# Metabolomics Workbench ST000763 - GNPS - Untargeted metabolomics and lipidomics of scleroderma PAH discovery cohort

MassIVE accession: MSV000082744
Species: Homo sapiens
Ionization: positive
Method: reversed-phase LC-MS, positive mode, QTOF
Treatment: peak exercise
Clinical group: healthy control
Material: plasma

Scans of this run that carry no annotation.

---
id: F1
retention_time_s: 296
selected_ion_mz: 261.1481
mz_values: [201.071,201.062,200.060,160.035,159.999,159.066,158.993,158.055,141.008,140.001,113.057,99.980,99.010,98.976]
intensity_values: [9,33,12,25,11,8,21,8,61,42,9,22,9,100]

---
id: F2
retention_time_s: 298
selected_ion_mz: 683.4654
mz_values: [683.471,623.374,623.314,622.319,622.302,563.310,545.288,511.199,510.192,486.367,281.056,59.064]
intensity_values: [57,20,100,2,5,19,8,22,17,4,8,11]

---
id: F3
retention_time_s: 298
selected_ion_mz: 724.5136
mz_values: [724.516,707.389,683.244,683.208,667.177,665.493,625.427,625.402,505.355,184.074,119.084,102.132,100.114,88.114]
intensity_values: [100,4,16,1,3,4,8,4,3,2,3,2,7,1]

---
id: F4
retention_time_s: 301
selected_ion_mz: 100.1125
mz_values: [100.114,83.087,55.058,53.042]
intensity_values: [61,69,100,4]

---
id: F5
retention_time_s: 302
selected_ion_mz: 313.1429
mz_values: [313.141,254.122,205.087,149.022,121.025,100.112,91.055,65.043]
intensity_values: [52,5,32,88,5,2,100,10]

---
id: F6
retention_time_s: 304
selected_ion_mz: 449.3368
mz_values: [366.208,350.346,350.220,100.113,59.064]
intensity_values: [24,30,4,3,100]

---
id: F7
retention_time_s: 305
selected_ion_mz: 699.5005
mz_values: [697.308,640.458,639.455,639.431,516.467,515.465,514.458,184.073,146.983]
intensity_values: [3,100,16,2,49,18,9,3,3]

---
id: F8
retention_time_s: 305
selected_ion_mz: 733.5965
mz_values: [733.595,675.544,184.074]
intensity_values: [16,100,28]

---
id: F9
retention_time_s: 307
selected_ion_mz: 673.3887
mz_values: [673.380,655.535,615.463,574.431,574.399,556.289,548.012,184.072,100.111]
intensity_values: [51,27,13,19,100,6,67,52,27]

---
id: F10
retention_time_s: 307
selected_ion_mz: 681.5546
mz_values: [681.551,664.458,622.476,621.312,565.250,552.337,509.193,498.486,492.471,474.479,474.463,468.475,453.116,59.064]
intensity_values: [100,2,31,19,3,1,3,16,1,1,1,3,1,2]

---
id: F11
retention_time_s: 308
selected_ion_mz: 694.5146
mz_values: [579.536,407.260]
intensity_values: [100,2]

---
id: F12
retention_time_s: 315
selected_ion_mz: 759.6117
mz_values: [759.604,701.558,184.073]
intensity_values: [21,100,25]

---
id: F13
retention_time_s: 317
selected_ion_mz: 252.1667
mz_values: [252.170,235.171,210.161,210.130,206.124,179.105,169.102,168.112,151.085,151.048,150.025,126.067,109.043,101.063]
intensity_values: [84,100,39,14,9,13,13,40,13,12,8,25,7,10]

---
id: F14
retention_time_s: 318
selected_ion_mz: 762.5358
mz_values: [732.538,731.525,723.550,704.569,704.519,704.491,702.979,701.985,665.468,664.451,621.531,540.485,219.172,184.073]
intensity_values: [15,79,60,57,100,13,16,18,14,13,15,31,11,76]

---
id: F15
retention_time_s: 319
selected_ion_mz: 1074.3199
mz_values: [1074.310,1053.525,1014.486,1014.381,1013.460,724.562,724.529,723.600,723.537,665.468,664.481,540.477]
intensity_values: [62,7,16,5,5,21,38,2,100,7,40,5]

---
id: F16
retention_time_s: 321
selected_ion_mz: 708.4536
mz_values: [706.170,690.379,678.996,649.497,648.499,648.275,621.346,593.516,567.449,525.503,88.114,88.078]
intensity_values: [4,3,3,16,3,3,100,3,3,8,49,5]

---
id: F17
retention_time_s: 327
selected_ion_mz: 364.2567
mz_values: [364.259,355.254,355.245,330.087,281.215,250.255,250.242,222.021,221.109,205.012,184.069,162.946,118.921,100.115]
intensity_values: [100,21,10,4,4,12,3,18,3,5,11,21,5,3]

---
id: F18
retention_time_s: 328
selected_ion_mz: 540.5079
mz_values: [540.502,441.224,179.110,100.115,59.062]
intensity_values: [100,1,1,4,15]

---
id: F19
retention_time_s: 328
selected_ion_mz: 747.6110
mz_values: [747.609,689.561,184.074]
intensity_values: [21,100,28]

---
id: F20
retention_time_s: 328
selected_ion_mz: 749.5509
mz_values: [749.557,747.148,719.519,711.539,691.565,690.549,690.485,652.476,566.491,526.503,185.076,184.074]
intensity_values: [100,1,1,2,13,1,26,1,15,1,1,3]

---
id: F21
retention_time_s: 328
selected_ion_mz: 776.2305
mz_values: [776.233,741.197,519.139,503.111,445.118,429.089,371.101,355.071,341.018,297.082,281.052,267.002,223.063,184.074]
intensity_values: [100,16,6,14,24,21,38,40,16,5,15,5,6,3]

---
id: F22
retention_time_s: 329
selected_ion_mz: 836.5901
mz_values: [836.592,778.538,776.527,717.425,712.527,711.536,651.519,184.072]
intensity_values: [36,100,3,2,2,4,3,11]

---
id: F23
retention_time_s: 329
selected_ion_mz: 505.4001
mz_values: [505.399,271.125,100.114,59.064]
intensity_values: [100,3,5,46]

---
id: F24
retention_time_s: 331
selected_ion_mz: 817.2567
mz_values: [817.259,800.492,759.590,759.571,730.569,730.539,730.519,526.284,470.226,450.303,219.181,184.075,179.107,59.063]
intensity_values: [100,39,4,15,6,30,14,7,7,5,12,11,5,8]

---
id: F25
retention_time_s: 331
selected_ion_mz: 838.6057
mz_values: [838.607,780.555,753.521,184.073]
intensity_values: [29,100,9,10]

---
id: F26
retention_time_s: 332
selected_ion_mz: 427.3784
mz_values: [340.231,323.030,315.254,297.239,203.124,185.118,139.110,102.090,101.116,100.113,59.065]
intensity_values: [12,5,15,2,7,100,18,3,18,52,10]

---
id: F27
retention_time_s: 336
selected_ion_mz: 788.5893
mz_values: [788.598,730.539,184.074]
intensity_values: [36,100,22]

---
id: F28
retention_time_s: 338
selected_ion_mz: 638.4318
mz_values: [638.431,621.312,565.246,509.186,453.119,335.179,279.113,271.205,223.052,88.113]
intensity_values: [29,100,22,20,4,5,3,2,3,5]

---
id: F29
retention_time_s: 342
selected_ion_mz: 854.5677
mz_values: [854.568,837.548,795.486,794.501,671.493,577.519,184.073]
intensity_values: [100,4,1,1,1,29,12]

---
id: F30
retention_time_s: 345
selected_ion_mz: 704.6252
mz_values: [702.333,686.568,185.076,184.073,125.000,86.098]
intensity_values: [6,16,50,100,8,3]

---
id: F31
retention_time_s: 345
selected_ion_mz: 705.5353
mz_values: [703.328,687.572,186.078,185.076,184.073,125.000]
intensity_values: [3,7,21,45,100,4]

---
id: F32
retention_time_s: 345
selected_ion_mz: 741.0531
mz_values: [741.051,725.558,703.636,703.581,703.549,682.446,666.476,595.479,573.479,542.501,542.480,502.327,184.073,146.982]
intensity_values: [60,100,3,43,5,31,27,29,10,14,14,11,37,5]

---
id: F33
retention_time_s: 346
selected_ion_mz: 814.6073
mz_values: [814.605,756.552,184.073]
intensity_values: [18,100,13]

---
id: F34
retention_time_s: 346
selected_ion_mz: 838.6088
mz_values: [838.603,780.553,184.073]
intensity_values: [19,100,13]

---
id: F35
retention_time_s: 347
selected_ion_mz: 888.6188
mz_values: [888.624,830.569,757.552,703.568,184.073]
intensity_values: [19,100,4,3,20]

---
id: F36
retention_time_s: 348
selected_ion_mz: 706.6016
mz_values: [704.329,703.572,688.574,187.082,186.078,185.077,184.074,125.000]
intensity_values: [2,3,5,6,37,49,100,2]

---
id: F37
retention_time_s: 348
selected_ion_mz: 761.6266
mz_values: [761.625,703.575,184.074]
intensity_values: [15,100,28]

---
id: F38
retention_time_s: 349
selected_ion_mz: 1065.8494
mz_values: [1065.839,726.557,725.557,704.595,703.571,666.483,542.494,184.073]
intensity_values: [38,2,55,3,100,12,2,13]

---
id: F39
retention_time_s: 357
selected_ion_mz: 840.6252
mz_values: [782.568,184.073]
intensity_values: [100,15]

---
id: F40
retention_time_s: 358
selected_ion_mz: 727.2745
mz_values: [725.573,725.546,725.526,709.599,669.430,668.495,667.479,666.493,586.493,544.501,543.503,542.500,300.260,281.257]
intensity_values: [9,25,10,13,10,100,48,8,26,67,26,17,6,7]

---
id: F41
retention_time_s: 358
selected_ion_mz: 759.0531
mz_values: [759.050,752.577,751.572,749.564,749.068,748.562,736.569,736.063,735.586,725.556,707.462,692.497,185.077,184.074]
intensity_values: [43,8,63,9,13,8,7,19,9,7,11,14,14,100]

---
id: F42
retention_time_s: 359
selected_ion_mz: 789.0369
mz_values: [789.039,775.552,768.870,759.556,751.569,730.630,730.607,730.584,647.504,605.513,604.545,603.537,599.498,184.073]
intensity_values: [100,8,7,10,10,9,8,27,6,13,8,31,9,27]

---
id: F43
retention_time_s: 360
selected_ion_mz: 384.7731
mz_values: [384.777,375.767,222.026,193.087,162.946,107.087]
intensity_values: [100,40,9,6,37,2]

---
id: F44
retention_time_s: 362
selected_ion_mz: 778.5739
mz_values: [751.574,733.560,732.552,728.577,727.567,719.465,669.508,668.512,668.479,645.490,623.495,595.468,573.492,184.072]
intensity_values: [5,91,100,19,20,35,4,5,5,7,4,19,5,65]

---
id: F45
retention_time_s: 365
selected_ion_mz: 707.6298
mz_values: [186.078,185.076,184.073,125.000]
intensity_values: [12,35,100,3]

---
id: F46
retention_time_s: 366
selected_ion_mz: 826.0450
mz_values: [826.044,807.570,806.545,786.461,697.929,661.931,624.510,623.505,551.354,551.328,550.327,479.330,478.332,184.073]
intensity_values: [100,2,1,1,4,1,2,3,1,3,10,3,7,2]

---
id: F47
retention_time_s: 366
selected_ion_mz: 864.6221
mz_values: [864.623,806.569,184.073]
intensity_values: [16,100,10]

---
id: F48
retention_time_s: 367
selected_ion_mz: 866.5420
mz_values: [808.577,807.571,184.074]
intensity_values: [100,12,8]

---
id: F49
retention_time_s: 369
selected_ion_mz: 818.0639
mz_values: [807.574,806.549,805.543,804.556,784.586,783.586,782.578,780.544,760.576,759.572,758.571,717.598,185.079,184.073]
intensity_values: [5,4,6,10,6,4,3,5,16,100,7,3,4,39]

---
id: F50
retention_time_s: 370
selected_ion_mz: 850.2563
mz_values: [850.251,815.245,815.192,804.554,802.061,792.574,445.126,429.101,429.084,371.103,355.073,341.023,281.050,184.075]
intensity_values: [100,8,5,5,5,10,15,8,6,24,37,7,10,12]

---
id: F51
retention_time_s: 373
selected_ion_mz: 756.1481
mz_values: [185.077,184.074,125.009]
intensity_values: [21,100,3]

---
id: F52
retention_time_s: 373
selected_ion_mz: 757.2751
mz_values: [185.075,184.073,124.998]
intensity_values: [14,100,3]

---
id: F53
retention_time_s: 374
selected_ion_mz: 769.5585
mz_values: [761.596,759.574,758.570,721.476,597.487,575.510,502.330,478.328,184.074]
intensity_values: [3,11,100,17,11,4,3,2,25]

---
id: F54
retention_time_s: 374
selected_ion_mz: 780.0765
mz_values: [760.576,759.576,758.567,721.478,597.484,575.505,185.078,184.073,146.981]
intensity_values: [46,100,53,94,61,17,7,51,7]

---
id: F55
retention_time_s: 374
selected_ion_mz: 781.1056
mz_values: [759.599,758.576,722.481,721.475,598.486,597.485,576.516,575.501,478.330,184.073,146.983]
intensity_values: [7,10,100,61,46,56,12,32,7,22,15]

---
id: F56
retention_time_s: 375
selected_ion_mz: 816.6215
mz_values: [816.621,758.570,184.073]
intensity_values: [22,100,14]

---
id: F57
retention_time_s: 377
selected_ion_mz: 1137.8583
mz_values: [760.564,759.571,758.568,184.073]
intensity_values: [2,51,100,11]

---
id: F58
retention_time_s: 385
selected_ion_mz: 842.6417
mz_values: [842.638,784.587,184.073]
intensity_values: [21,100,11]

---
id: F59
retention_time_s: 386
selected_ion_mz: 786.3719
mz_values: [784.081,186.078,185.076,184.073,125.000]
intensity_values: [5,13,35,100,3]

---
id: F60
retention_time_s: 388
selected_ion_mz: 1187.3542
mz_values: [1187.354,830.560,809.569,808.591,807.564,806.567,786.588,785.597,784.583,772.581,759.576,758.570,747.494,184.074]
intensity_values: [100,5,3,6,8,54,3,9,53,10,3,4,2,5]

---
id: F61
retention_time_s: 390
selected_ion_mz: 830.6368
mz_values: [772.585,771.491,743.580,731.609,647.501,625.521,184.073]
intensity_values: [100,34,2,3,27,3,12]

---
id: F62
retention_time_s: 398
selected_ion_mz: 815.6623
mz_values: [797.659,797.633,783.584,761.594,757.618,756.503,728.549,632.506,630.562,630.541,629.549,186.076,185.076,184.073]
intensity_values: [6,6,7,5,74,34,4,6,14,9,5,10,7,100]

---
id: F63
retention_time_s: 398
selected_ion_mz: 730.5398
mz_values: [730.548,589.517,184.073]
intensity_values: [100,85,12]

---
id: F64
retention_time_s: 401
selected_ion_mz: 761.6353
mz_values: [759.160,578.520,497.344,496.338,185.075,184.961,184.073,125.000,86.098]
intensity_values: [16,3,4,2,42,4,100,10,4]

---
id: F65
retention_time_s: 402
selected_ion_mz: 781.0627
mz_values: [781.063,779.094,778.129,760.583,721.474,639.528,526.326,505.334,504.339,479.326,478.329,184.074,125.000,86.099]
intensity_values: [45,5,2,19,3,4,4,3,3,2,5,100,3,3]

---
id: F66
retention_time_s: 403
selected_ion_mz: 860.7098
mz_values: [761.584,760.582,184.073]
intensity_values: [100,29,29]

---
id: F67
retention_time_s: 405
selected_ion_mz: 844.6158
mz_values: [786.601,184.073]
intensity_values: [100,14]

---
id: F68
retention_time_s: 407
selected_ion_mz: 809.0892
mz_values: [806.002,789.604,788.605,787.609,786.599,761.571,750.518,749.514,626.517,625.514,603.532,184.074,146.981,125.001]
intensity_values: [3,2,9,9,24,3,8,29,5,27,8,100,4,3]

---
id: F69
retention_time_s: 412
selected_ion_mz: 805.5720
mz_values: [805.571,786.598,765.476,746.524,718.573,665.451,664.268,663.436,603.535,506.362,504.306,502.330,185.075,184.072]
intensity_values: [100,2,2,1,1,1,1,4,5,8,1,10,1,3]

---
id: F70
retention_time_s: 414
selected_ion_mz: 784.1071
mz_values: [784.101,781.553,780.545,760.556,759.586,758.572,724.497,721.476,185.077,184.074]
intensity_values: [3,3,4,2,3,5,4,2,8,100]

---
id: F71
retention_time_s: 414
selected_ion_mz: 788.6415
mz_values: [786.086,186.078,185.076,184.073,125.000]
intensity_values: [9,24,52,100,5]

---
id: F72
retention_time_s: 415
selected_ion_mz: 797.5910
mz_values: [786.601,749.509,625.518,185.076,184.074]
intensity_values: [73,10,8,12,100]

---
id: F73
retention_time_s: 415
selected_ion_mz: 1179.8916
mz_values: [810.610,809.594,808.593,808.559,794.618,788.616,787.602,786.599,782.597,780.556,760.588,184.074]
intensity_values: [2,4,9,4,3,4,49,100,7,3,4,9]

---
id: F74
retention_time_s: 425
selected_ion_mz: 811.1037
mz_values: [811.094,809.587,809.563,808.575,787.614,787.584,786.606,625.525,185.076,184.073,125.000]
intensity_values: [13,3,2,6,5,2,6,2,3,100,3]

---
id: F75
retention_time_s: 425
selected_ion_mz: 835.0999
mz_values: [835.103,831.914,776.550,776.520,775.525,652.528,651.533,629.549,491.256,184.075,146.982]
intensity_values: [8,5,13,27,100,21,95,19,3,31,11]

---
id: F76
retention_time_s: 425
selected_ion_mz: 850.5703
mz_values: [850.579,794.604,792.576,791.499,790.552,790.505,790.474,768.590,763.605,709.531,709.512,667.507,186.078,184.074]
intensity_values: [100,1,1,13,1,5,1,7,3,1,1,1,1,8]

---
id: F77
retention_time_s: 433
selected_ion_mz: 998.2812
mz_values: [998.290,981.622,963.292,963.251,624.567,519.135,445.119,429.090,371.104,355.069,341.022,295.105,281.053,221.084]
intensity_values: [100,2,3,4,5,3,15,16,16,21,6,4,10,3]

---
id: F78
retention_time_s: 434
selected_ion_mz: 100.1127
mz_values: [100.114,83.088,55.058,53.042]
intensity_values: [66,78,100,4]

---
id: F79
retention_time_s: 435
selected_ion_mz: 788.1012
mz_values: [786.095,185.076,184.073,124.999]
intensity_values: [4,5,100,3]

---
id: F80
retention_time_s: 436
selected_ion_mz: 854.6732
mz_values: [854.675,796.621,784.525,755.564,219.173,184.073]
intensity_values: [26,100,3,2,12,13]

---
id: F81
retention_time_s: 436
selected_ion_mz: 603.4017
mz_values: [88.079]
intensity_values: [100]

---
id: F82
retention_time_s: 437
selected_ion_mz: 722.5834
mz_values: [581.542,580.539,579.532]
intensity_values: [100,14,10]

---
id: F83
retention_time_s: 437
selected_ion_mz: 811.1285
mz_values: [811.124,793.652,788.619,787.628,774.572,752.532,751.522,650.590,627.530,605.548,184.073,146.980,125.001]
intensity_values: [17,5,25,3,6,5,19,5,12,4,100,3,3]

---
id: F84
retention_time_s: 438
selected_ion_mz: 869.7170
mz_values: [869.722,811.670,811.599,184.073]
intensity_values: [20,100,5,15]

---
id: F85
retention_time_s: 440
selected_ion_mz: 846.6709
mz_values: [788.616,184.074]
intensity_values: [100,11]

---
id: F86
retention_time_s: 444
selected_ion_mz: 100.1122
mz_values: [100.114,83.088,55.058,53.042]
intensity_values: [60,72,100,5]

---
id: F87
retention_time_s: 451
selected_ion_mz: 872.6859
mz_values: [814.630,813.568,184.073]
intensity_values: [100,2,17]

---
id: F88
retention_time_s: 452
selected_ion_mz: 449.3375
mz_values: [449.338,432.326,419.811,419.314,410.313,404.317,389.770,366.186,350.342,301.208,262.252,222.015,162.948,59.064]
intensity_values: [52,2,5,100,15,2,2,7,6,3,9,2,11,30]

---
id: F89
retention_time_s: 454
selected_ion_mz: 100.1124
mz_values: [100.114,83.088,55.058,53.042]
intensity_values: [61,76,100,4]

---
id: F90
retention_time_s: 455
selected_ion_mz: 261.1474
mz_values: [261.151,201.064,160.038,159.028,159.001,141.003,140.000,115.075,102.096,99.981,98.976,69.037,54.990]
intensity_values: [22,8,19,26,38,32,20,3,6,23,100,2,6]

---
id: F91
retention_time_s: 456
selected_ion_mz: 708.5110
mz_values: [708.509,667.243,667.210,663.451,651.218,607.390,551.328,495.264,439.205]
intensity_values: [100,10,3,76,2,43,25,24,6]
